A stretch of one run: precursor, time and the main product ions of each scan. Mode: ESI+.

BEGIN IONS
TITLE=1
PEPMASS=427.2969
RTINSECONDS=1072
97.105 58
124.113 53
177.130 58
177.963 49
185.061 49
191.118 58
197.975 59
204.961 48
225.247 45
226.249 66
226.950 50
260.920 64
283.026 45
290.939 79
321.918 53
324.333 45
328.313 49
339.860 54
351.319 55
371.408 73
380.431 63
382.923 48
415.726 48
424.231 54
424.244 49
424.481 57
425.278 43
427.298 999
END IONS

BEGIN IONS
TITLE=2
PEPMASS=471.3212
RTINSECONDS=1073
129.981 62
158.150 69
183.119 56
185.039 69
220.907 60
226.965 57
239.857 51
260.900 84
262.913 88
282.724 54
319.042 53
325.197 72
362.316 79
367.304 54
386.675 59
392.304 54
404.897 53
414.777 54
425.322 51
426.324 57
433.376 71
437.422 65
447.027 65
450.320 66
467.800 57
469.419 66
469.532 82
471.327 999
END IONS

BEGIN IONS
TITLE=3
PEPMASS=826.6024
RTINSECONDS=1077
103.116 79
123.066 82
164.103 98
206.164 75
207.947 82
221.174 399
222.170 107
226.968 75
249.168 126
250.174 689
251.181 211
266.175 167
267.181 91
361.952 88
362.291 104
369.194 73
406.288 95
407.243 73
408.306 999
409.314 336
410.306 190
430.741 72
441.296 393
442.287 82
443.292 98
823.539 146
824.529 108
824.570 88
END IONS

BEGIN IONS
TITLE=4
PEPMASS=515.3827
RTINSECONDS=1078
129.985 683
130.159 999
149.895 666
173.082 799
174.083 883
210.082 683
226.961 600
243.940 716
342.694 866
347.969 833
362.296 833
392.753 866
395.112 766
403.868 666
406.223 666
406.323 783
415.263 633
427.286 733
441.707 649
452.430 850
459.421 850
469.342 683
476.401 733
513.186 866
513.285 633
513.322 633
513.367 400
513.437 749
END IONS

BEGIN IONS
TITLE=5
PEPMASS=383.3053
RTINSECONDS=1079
93.874 50
98.977 51
125.132 50
133.104 67
144.994 48
147.120 69
155.019 50
173.134 48
177.127 52
190.007 47
204.249 61
211.136 67
220.238 57
229.192 51
233.190 48
239.127 57
275.128 54
291.890 60
301.102 57
307.194 51
310.710 50
320.198 52
330.176 59
367.334 52
368.331 69
381.257 68
381.303 82
383.311 999
END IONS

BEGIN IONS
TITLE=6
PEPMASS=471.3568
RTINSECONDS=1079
149.143 39
186.974 34
220.788 35
226.943 45
233.217 42
243.129 33
248.970 49
268.957 58
287.858 44
303.858 41
364.246 35
371.258 33
390.009 35
395.128 35
427.203 46
449.408 41
461.061 35
464.992 40
468.790 61
469.314 104
469.354 74
471.363 999
END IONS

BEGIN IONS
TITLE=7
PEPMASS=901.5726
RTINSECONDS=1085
158.965 78
165.095 87
184.885 69
195.215 69
256.110 67
343.993 70
351.267 81
362.927 185
383.286 87
394.883 89
441.290 97
470.365 73
480.346 69
481.365 178
482.375 92
483.368 104
487.698 83
488.424 65
518.318 72
601.286 65
807.522 70
812.451 98
834.526 70
861.915 80
899.222 72
899.329 72
899.475 67
901.584 999
END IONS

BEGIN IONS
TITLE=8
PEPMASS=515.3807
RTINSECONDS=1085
226.947 50
231.294 50
235.057 47
254.253 43
281.060 51
285.102 48
300.972 61
311.157 43
339.116 41
387.247 51
393.425 52
398.979 56
403.197 40
405.282 61
413.218 46
445.304 75
456.951 49
499.367 49
499.505 52
512.913 40
513.278 50
515.388 999
END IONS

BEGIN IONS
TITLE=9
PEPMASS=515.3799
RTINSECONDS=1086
137.008 59
173.079 61
203.062 58
241.249 61
261.109 67
286.185 56
310.286 58
339.419 79
352.308 53
373.167 61
409.479 58
418.217 55
425.018 62
451.300 67
510.795 56
512.465 42
512.813 74
513.362 169
513.422 58
513.814 64
515.387 999
END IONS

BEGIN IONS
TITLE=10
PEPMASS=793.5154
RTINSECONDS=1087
150.089 167
178.119 269
184.055 184
186.129 174
201.160 164
206.157 283
211.122 198
220.165 252
221.174 525
222.180 286
223.195 181
234.182 164
236.165 249
248.196 170
250.130 167
250.175 634
251.176 256
266.171 222
294.168 164
309.169 167
333.243 191
362.308 191
369.271 170
377.269 198
408.304 999
409.308 331
519.383 191
684.523 174
END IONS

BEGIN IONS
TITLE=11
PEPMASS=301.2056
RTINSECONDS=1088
107.046 267
130.133 281
149.118 281
151.111 352
162.142 359
163.030 310
173.084 274
177.130 366
185.890 260
207.201 253
213.087 253
219.984 317
220.992 317
221.143 310
237.069 260
240.238 366
257.245 253
258.246 999
260.010 274
275.257 324
276.270 366
283.179 443
287.145 317
299.051 260
299.120 281
299.209 633
299.256 584
299.317 598
END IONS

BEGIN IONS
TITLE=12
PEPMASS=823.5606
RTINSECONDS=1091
109.132 113
158.959 138
179.120 111
214.963 109
220.168 187
221.175 629
223.188 107
236.160 311
248.160 111
249.169 236
250.178 699
251.182 256
281.167 111
294.167 191
334.328 191
343.208 113
362.300 296
393.255 116
398.304 118
407.433 109
408.306 890
409.315 158
439.279 118
441.295 999
442.307 222
459.277 120
775.477 109
821.730 138
END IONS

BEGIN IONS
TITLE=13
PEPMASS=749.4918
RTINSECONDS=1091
148.958 78
194.068 83
208.025 98
210.992 71
211.087 75
248.161 96
263.230 73
281.097 75
302.711 98
329.144 71
361.169 81
362.267 73
367.274 75
371.167 71
395.370 85
408.302 75
417.047 81
506.482 73
557.852 76
646.510 73
709.359 250
710.383 404
711.376 245
712.365 103
712.378 91
742.642 73
747.701 75
749.496 999
END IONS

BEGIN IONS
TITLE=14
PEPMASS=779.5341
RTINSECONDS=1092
101.073 500
109.099 481
119.091 455
135.000 401
146.110 535
147.082 410
159.112 535
162.137 526
181.107 410
183.114 464
191.181 437
202.949 464
203.180 999
205.183 428
250.166 455
277.178 410
365.134 428
399.313 455
449.311 455
602.521 580
669.016 428
684.529 464
687.516 553
687.576 410
688.546 508
689.566 455
776.599 722
777.550 419
END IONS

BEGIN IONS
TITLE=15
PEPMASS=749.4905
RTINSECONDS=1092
140.964 321
161.041 236
184.071 521
209.002 248
211.006 273
226.156 315
247.237 260
273.043 273
286.051 375
337.106 266
347.205 266
361.298 260
402.921 236
413.315 248
419.048 285
423.055 285
439.280 382
469.321 285
558.260 254
570.883 254
604.746 315
686.702 260
693.332 333
709.377 999
710.390 375
711.381 575
746.544 357
747.568 333
END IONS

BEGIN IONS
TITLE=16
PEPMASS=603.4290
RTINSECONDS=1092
173.090 422
197.975 466
217.104 544
251.184 433
261.131 644
265.962 555
279.185 389
285.230 444
293.314 411
334.903 389
401.217 511
411.185 411
436.136 566
450.346 466
451.483 555
453.299 466
474.891 400
541.505 588
563.384 389
583.310 389
600.421 422
601.353 477
601.459 999
END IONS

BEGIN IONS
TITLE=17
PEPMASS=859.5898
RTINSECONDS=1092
263.162 52
267.116 54
301.103 55
313.279 114
315.158 49
320.951 54
329.989 52
347.383 56
370.247 52
397.295 55
427.961 67
436.352 52
439.314 64
441.219 69
441.298 999
441.887 52
442.245 50
442.306 356
442.421 54
443.227 51
443.289 99
449.269 61
471.246 54
474.020 55
479.339 54
564.454 50
641.918 54
859.601 79
END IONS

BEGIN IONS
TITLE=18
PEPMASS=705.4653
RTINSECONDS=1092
82.022 90
129.986 120
153.023 80
153.156 80
171.118 77
208.096 84
216.922 86
249.156 79
319.149 86
325.197 69
349.367 80
369.061 94
369.272 84
382.269 110
386.844 80
387.275 77
427.305 84
504.723 103
510.270 67
545.365 84
558.322 77
563.463 153
564.464 67
625.439 71
701.466 84
701.953 80
703.456 84
705.474 999
END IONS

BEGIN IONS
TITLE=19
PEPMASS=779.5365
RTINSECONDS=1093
115.934 24
133.099 23
185.131 26
189.158 24
203.172 22
217.192 30
235.124 30
235.151 24
243.940 26
251.174 22
271.240 36
307.244 26
341.241 25
356.075 25
360.273 24
371.098 34
403.276 22
409.282 24
469.338 22
591.878 24
688.547 38
721.296 23
750.522 23
775.540 24
775.627 32
776.591 44
777.579 60
779.546 999
END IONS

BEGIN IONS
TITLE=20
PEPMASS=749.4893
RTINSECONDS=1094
109.028 74
140.967 102
153.021 72
199.066 83
210.993 89
212.005 89
215.143 110
325.280 102
325.883 83
333.243 91
333.284 97
344.898 89
366.133 95
423.284 87
469.290 89
472.898 98
598.955 100
693.339 83
709.379 524
710.391 214
710.464 102
711.371 252
712.423 74
719.250 76
727.569 74
746.550 87
747.550 83
749.498 999
END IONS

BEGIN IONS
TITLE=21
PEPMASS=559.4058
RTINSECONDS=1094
112.075 540
152.077 554
198.892 675
207.118 554
226.983 567
246.218 554
281.007 634
286.910 648
293.140 675
301.205 716
317.203 648
401.332 554
410.265 743
438.096 540
438.375 554
459.003 581
465.362 554
472.361 675
483.824 581
497.327 743
509.380 702
509.469 567
522.481 540
523.437 567
555.844 581
557.095 661
557.343 581
557.488 999
END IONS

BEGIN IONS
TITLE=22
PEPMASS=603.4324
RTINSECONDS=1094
173.082 152
173.124 67
233.163 64
241.014 65
245.138 67
299.257 105
314.370 57
341.337 64
371.166 70
374.148 79
387.247 65
397.986 74
496.294 57
524.490 65
529.406 67
544.069 75
556.888 61
585.393 57
586.598 59
593.390 57
600.386 74
600.539 59
601.198 64
601.311 70
601.367 49
601.462 295
601.556 52
603.440 999
END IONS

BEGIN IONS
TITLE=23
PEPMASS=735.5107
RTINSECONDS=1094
117.090 578
175.128 420
191.184 462
226.228 494
239.241 589
266.810 442
273.188 494
299.254 431
319.195 484
319.309 431
320.252 473
321.161 420
344.990 420
370.262 452
371.174 547
388.246 526
421.235 462
442.301 599
455.308 494
468.269 589
563.467 589
613.012 568
621.428 473
666.526 494
718.657 484
731.569 599
732.587 462
733.543 999
END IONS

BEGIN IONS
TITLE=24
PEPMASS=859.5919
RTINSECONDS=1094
129.995 64
215.140 98
265.961 71
310.707 96
313.275 73
315.154 78
321.161 79
369.263 110
373.390 70
395.267 73
401.954 68
437.942 73
441.295 999
442.296 368
443.317 109
444.221 67
445.267 64
455.277 64
459.349 67
463.385 62
477.353 62
537.524 81
573.501 88
699.624 67
779.536 64
799.707 62
855.756 68
856.885 78
END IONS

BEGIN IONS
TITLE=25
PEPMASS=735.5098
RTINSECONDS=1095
53.046 29
56.931 35
124.110 29
124.974 27
217.095 31
227.226 35
253.251 27
256.967 35
261.138 27
263.194 30
281.043 51
291.198 29
306.355 41
314.155 27
317.123 28
319.918 29
321.136 30
321.165 29
340.286 27
369.191 27
433.348 27
441.273 27
497.274 27
563.480 61
564.467 46
694.984 27
698.525 31
735.518 999
END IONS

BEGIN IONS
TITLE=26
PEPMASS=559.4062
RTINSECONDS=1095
163.147 373
181.003 382
186.124 463
223.092 422
279.168 357
297.235 511
299.256 544
301.217 422
358.244 333
389.298 300
417.221 357
431.345 414
451.297 349
459.234 325
469.243 357
473.141 325
475.777 366
477.163 309
522.009 357
526.109 430
528.408 349
555.790 373
556.142 309
556.785 357
557.103 317
557.432 357
557.465 999
557.556 333
END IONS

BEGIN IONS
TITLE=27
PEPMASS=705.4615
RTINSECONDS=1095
101.057 558
158.957 571
225.044 675
278.175 545
284.159 623
299.246 636
304.171 545
347.261 519
353.273 545
353.396 571
370.264 610
396.403 558
414.972 597
419.220 843
421.256 675
431.936 597
444.280 714
447.112 662
456.819 584
482.394 532
533.191 519
563.466 999
564.478 869
612.234 571
618.500 532
698.987 558
701.529 597
703.639 636
END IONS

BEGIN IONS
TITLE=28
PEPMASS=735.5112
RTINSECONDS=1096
115.070 14
129.992 14
175.128 14
176.001 17
176.990 16
197.921 14
198.964 15
217.107 16
299.060 17
304.956 18
319.167 17
384.291 15
390.276 20
413.278 16
414.898 16
521.312 15
528.321 20
563.469 31
564.471 22
582.382 14
638.296 19
648.467 15
703.003 19
723.616 19
732.312 16
732.705 16
733.553 29
735.520 999
END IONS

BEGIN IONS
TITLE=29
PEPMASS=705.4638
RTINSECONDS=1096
109.028 359
123.110 303
167.073 317
184.071 366
212.141 296
217.110 296
223.075 331
227.040 303
241.113 338
255.145 296
277.173 289
307.219 282
340.293 282
355.071 331
405.189 303
433.169 282
459.805 429
491.070 436
509.842 450
523.851 352
563.469 999
574.541 352
598.497 303
669.669 366
693.232 282
701.610 310
702.437 296
703.591 528
END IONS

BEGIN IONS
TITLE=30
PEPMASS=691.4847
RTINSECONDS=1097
63.017 58
129.988 66
175.133 72
176.072 54
214.003 55
217.101 92
266.186 58
275.139 58
311.300 68
322.228 61
373.332 66
411.003 58
413.343 61
422.883 65
435.430 55
469.312 62
472.344 64
487.179 57
540.199 86
550.425 57
552.622 81
601.476 59
641.428 58
676.102 55
689.440 62
689.495 76
689.835 55
691.490 999
END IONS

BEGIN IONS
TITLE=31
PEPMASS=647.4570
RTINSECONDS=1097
107.960 84
173.074 184
197.018 91
217.100 109
223.131 89
226.177 89
327.002 104
327.232 106
344.203 91
357.148 106
458.944 82
522.481 177
527.402 82
539.182 111
544.428 91
564.466 91
575.505 117
588.962 84
624.896 97
629.562 82
629.602 91
631.461 93
643.875 97
645.406 113
645.450 104
645.490 173
645.537 175
647.465 999
END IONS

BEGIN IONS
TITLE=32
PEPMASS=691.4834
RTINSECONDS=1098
129.979 32
151.963 28
163.149 27
217.098 62
323.233 27
328.230 25
338.141 25
356.054 24
383.246 30
403.296 30
404.736 30
441.272 24
450.370 27
471.034 29
532.634 26
537.372 25
581.623 24
612.400 31
629.401 24
635.077 31
663.533 30
678.163 27
681.417 31
688.481 56
688.956 32
689.482 30
689.543 27
691.492 999
END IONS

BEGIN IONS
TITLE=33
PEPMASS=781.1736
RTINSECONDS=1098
64.904 115
107.082 115
135.114 110
157.095 133
166.127 122
175.945 112
181.051 117
182.043 122
184.071 122
211.153 143
217.095 112
241.063 125
290.220 112
327.232 117
357.056 133
361.271 148
363.176 112
411.475 115
441.305 204
563.457 112
610.363 120
618.964 125
680.083 112
699.276 117
778.485 138
779.332 133
779.547 639
781.182 999
END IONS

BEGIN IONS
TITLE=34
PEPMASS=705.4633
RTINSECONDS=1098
109.103 711
121.095 651
137.090 621
147.069 651
215.091 636
259.208 727
285.021 711
296.293 711
341.011 681
355.074 742
356.234 681
369.286 696
374.082 666
401.304 636
424.267 802
427.327 833
447.120 666
457.269 636
563.463 969
565.450 954
574.478 727
585.036 636
614.614 727
638.397 651
657.931 666
659.463 666
701.436 651
703.676 999
END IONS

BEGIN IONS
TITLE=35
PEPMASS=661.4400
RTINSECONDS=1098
151.160 93
173.076 75
210.994 71
211.101 75
217.107 78
263.162 71
309.704 112
335.183 75
341.009 75
373.263 80
393.282 93
453.735 75
473.781 123
505.053 89
511.295 86
540.338 80
563.453 75
571.477 86
614.564 69
615.433 69
616.461 69
619.444 84
640.898 80
657.543 78
658.768 102
659.366 91
659.473 84
661.449 999
END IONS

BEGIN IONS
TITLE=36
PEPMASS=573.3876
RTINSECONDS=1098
140.077 518
151.111 518
170.018 481
217.107 493
249.096 421
289.105 457
328.288 506
339.240 457
343.096 614
343.122 506
362.145 554
384.849 457
391.468 469
412.307 469
439.238 554
445.299 421
490.955 469
514.346 542
527.351 542
528.403 433
570.388 506
570.730 722
570.853 554
571.220 554
571.339 602
571.418 999
571.643 481
END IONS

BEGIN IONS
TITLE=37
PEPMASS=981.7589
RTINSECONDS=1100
441.294 999
442.299 265
443.302 67
563.464 309
564.470 116
565.467 34
END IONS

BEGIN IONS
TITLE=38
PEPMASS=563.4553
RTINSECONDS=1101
98.102 9
101.137 10
141.097 10
151.145 10
167.070 10
173.080 18
207.188 10
265.252 16
267.161 13
281.307 10
282.275 10
300.267 10
301.268 11
310.226 10
321.279 10
338.100 9
363.172 9
442.058 10
471.284 10
490.338 12
499.388 16
504.405 12
539.408 10
559.388 11
560.414 47
560.525 20
561.412 19
563.463 999
END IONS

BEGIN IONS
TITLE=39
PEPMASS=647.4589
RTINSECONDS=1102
139.111 546
139.151 511
217.102 500
322.336 546
331.158 511
346.675 569
359.046 488
468.153 523
496.830 488
499.518 569
507.997 593
531.267 500
549.361 488
549.888 511
574.603 569
585.460 523
594.579 511
594.753 604
611.519 500
612.450 523
613.746 511
639.459 616
644.404 628
645.220 616
645.422 720
645.481 825
645.560 999
645.629 534
END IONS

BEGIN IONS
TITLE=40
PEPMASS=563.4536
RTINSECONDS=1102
97.101 211
168.842 225
184.071 196
279.131 201
282.294 250
283.247 181
296.305 196
299.259 534
310.328 196
315.158 225
321.222 206
321.255 225
336.153 206
352.787 211
379.251 201
382.413 206
395.690 211
457.257 215
504.258 211
515.444 196
519.002 215
523.319 220
545.416 230
546.486 186
560.423 999
561.398 333
561.433 318
561.501 304
END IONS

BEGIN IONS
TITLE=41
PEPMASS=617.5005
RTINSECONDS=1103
95.089 471
134.155 463
146.118 374
149.128 349
173.079 455
179.074 520
263.168 446
263.251 650
300.989 374
321.165 398
322.711 349
334.185 333
340.286 365
359.163 365
363.176 325
368.338 341
417.249 333
468.394 422
477.466 333
478.345 374
564.017 431
583.492 333
613.889 325
615.147 365
615.261 374
615.388 422
615.422 455
617.504 999
END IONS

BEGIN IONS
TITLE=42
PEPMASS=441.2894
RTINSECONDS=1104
155.093 32
173.079 34
183.114 37
195.001 36
202.257 29
294.286 32
309.729 37
315.173 46
322.908 43
330.209 33
340.304 42
350.245 33
371.186 31
373.240 40
379.267 38
385.913 31
390.816 50
399.333 38
417.026 37
417.872 35
425.367 37
438.229 46
438.280 36
438.792 36
439.301 31
439.355 30
439.485 32
441.295 999
END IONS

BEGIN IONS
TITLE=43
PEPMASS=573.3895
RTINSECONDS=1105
111.093 86
116.929 80
209.047 93
216.105 86
217.089 86
247.027 88
250.118 99
280.350 103
311.294 90
324.165 99
346.860 88
408.148 93
433.754 86
456.972 90
465.345 111
485.297 107
489.203 84
515.313 84
516.982 145
529.342 97
555.780 88
569.859 86
570.298 84
570.859 93
571.303 147
571.352 101
571.392 128
573.394 999
END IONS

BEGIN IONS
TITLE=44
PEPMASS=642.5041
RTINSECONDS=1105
127.144 165
155.074 213
161.120 187
177.109 129
211.238 176
280.200 198
283.260 173
285.274 154
304.970 165
311.297 154
340.040 176
371.159 136
416.193 143
429.771 173
430.266 132
508.064 147
537.446 165
591.395 191
609.425 195
618.529 165
625.477 400
625.487 224
631.571 184
640.439 455
640.506 180
640.569 158
640.953 275
642.512 999
END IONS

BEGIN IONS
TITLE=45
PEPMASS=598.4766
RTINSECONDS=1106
129.983 321
133.088 328
157.105 321
181.955 416
199.164 306
243.188 343
252.871 350
255.269 306
265.174 423
299.137 423
299.262 970
309.204 387
313.271 306
328.364 409
329.049 299
345.875 314
371.170 394
395.243 328
399.695 445
441.296 314
481.345 299
494.393 299
500.217 321
517.276 314
519.469 416
524.458 328
581.460 999
582.453 489
END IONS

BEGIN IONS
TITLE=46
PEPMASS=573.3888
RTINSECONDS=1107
132.025 53
157.010 53
173.077 50
191.046 63
219.790 50
233.184 73
247.093 68
263.130 50
266.927 59
299.255 48
320.869 48
329.118 67
333.233 48
385.205 54
399.198 48
436.981 53
437.347 68
441.314 90
465.367 64
490.031 76
503.090 57
513.386 69
529.287 65
552.507 52
564.699 54
570.329 67
571.411 49
573.396 999
END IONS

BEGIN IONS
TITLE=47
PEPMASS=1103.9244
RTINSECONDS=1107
187.037 35
211.006 50
231.022 44
233.969 35
234.152 43
265.949 38
308.134 45
321.240 36
350.018 41
421.910 40
438.090 43
441.288 38
470.253 43
518.191 36
555.203 40
561.378 40
562.039 46
563.464 999
563.555 44
564.089 40
564.465 462
565.473 125
567.488 38
600.442 36
601.042 42
686.434 40
787.255 37
1100.659 52
END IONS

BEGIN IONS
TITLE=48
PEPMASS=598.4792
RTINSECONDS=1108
60.036 453
108.978 443
112.875 412
133.085 432
161.117 546
163.025 443
244.161 453
282.959 453
313.282 999
327.189 525
332.318 412
340.286 484
346.782 422
371.224 422
416.737 443
441.293 422
442.280 432
455.280 484
465.375 515
500.368 443
506.414 515
555.381 412
564.291 401
569.443 422
572.577 463
581.469 618
582.448 515
596.613 463
END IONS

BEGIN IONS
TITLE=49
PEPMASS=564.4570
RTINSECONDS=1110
109.105 84
210.180 64
284.320 76
299.256 64
307.059 67
327.189 69
332.793 72
334.345 72
339.215 76
398.359 70
403.169 70
428.872 74
438.205 77
451.326 67
468.235 93
489.467 72
508.127 72
525.434 72
528.253 67
543.448 70
543.503 67
559.431 86
560.422 156
561.317 70
561.423 999
562.279 70
562.350 150
562.416 215
END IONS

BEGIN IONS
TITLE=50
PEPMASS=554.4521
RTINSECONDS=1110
107.964 153
125.132 160
132.911 164
133.088 216
134.095 157
173.087 149
177.120 332
209.120 186
298.735 183
299.179 164
299.286 160
303.151 190
327.201 485
343.323 168
352.166 171
363.192 160
403.241 224
429.395 153
448.818 190
460.373 179
474.262 190
478.454 164
537.434 999
538.441 440
542.446 198
549.590 157
552.344 183
554.459 817
END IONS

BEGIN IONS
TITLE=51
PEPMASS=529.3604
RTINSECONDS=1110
155.069 86
196.842 80
217.116 86
258.171 113
270.277 113
272.074 102
288.223 102
309.929 86
315.151 80
319.683 80
367.258 102
387.055 76
417.197 78
421.713 113
430.246 82
451.525 84
457.402 105
475.160 88
484.363 80
485.370 109
508.352 100
512.430 88
516.543 94
526.331 105
526.529 78
527.355 76
527.513 88
529.367 999
END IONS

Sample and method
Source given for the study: Microbial and fungal isolates from lichen
MS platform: maXis
Study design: Microbial isolates (bacteria, fungi, cyanobacteria) were cultured from a Peltigera hymenina lichen on different agar media and extracted for LC-MS/MS. The data were co-networked with lichen scrape spectra to assign molecules to producer microbes.
Material: agar culture extract
Study: Lichen isolates
